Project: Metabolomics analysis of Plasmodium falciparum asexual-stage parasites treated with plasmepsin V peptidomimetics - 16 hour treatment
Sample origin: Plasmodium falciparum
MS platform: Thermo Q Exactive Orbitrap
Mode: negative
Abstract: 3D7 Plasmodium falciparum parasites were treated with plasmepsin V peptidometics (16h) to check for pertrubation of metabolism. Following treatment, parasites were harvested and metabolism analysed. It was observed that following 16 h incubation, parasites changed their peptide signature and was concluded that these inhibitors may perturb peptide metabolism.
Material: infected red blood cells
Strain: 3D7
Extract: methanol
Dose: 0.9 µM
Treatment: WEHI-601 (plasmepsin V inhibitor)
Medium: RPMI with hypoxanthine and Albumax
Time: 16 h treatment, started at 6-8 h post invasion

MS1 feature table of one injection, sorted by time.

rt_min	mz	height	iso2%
9.74	415.184	1.7e5	-
9.74	122.954	6.6e4	-
9.74	188.973	5.5e4	-
9.74	686.782	5.3e4	-
9.74	91.639	4.6e4	-
9.74	228.976	4.6e4	-
9.74	826.810	4.4e4	-
9.76	156.943	4.9e4	-
9.76	310.029	4.7e4	-
9.80	669.813	5.8e4	-
9.82	702.798	9.1e4	-
9.82	426.896	9.0e4	-
9.82	630.178	5.3e4	-
9.84	278.941	2.7e5	-
9.84	596.834	1.0e5	-
9.84	100.998	6.1e4	-
9.84	755.781	6.1e4	-
9.84	616.832	5.8e4	-
9.84	135.042	5.7e4	-
9.84	185.112	5.2e4	-
9.84	438.389	5.1e4	-
9.84	620.865	4.9e4	-
9.84	875.687	4.8e4	-
9.84	263.981	4.8e4	-
9.85	649.817	1.0e5	-
9.85	280.988	9.7e4	-
9.85	587.368	6.8e4	-
9.85	352.421	6.3e4	-
9.85	828.761	5.1e4	-
9.87	490.869	2.0e5	-
9.87	342.963	1.4e5	-
9.87	240.996	1.2e5	-
9.87	472.954	1.1e5	-
9.87	421.924	9.1e4	-
9.87	441.920	8.1e4	-
9.87	686.837	7.3e4	-
9.87	299.439	6.8e4	-
9.87	775.777	6.1e4	-
9.87	578.918	6.0e4	-
9.87	442.981	4.6e4	-
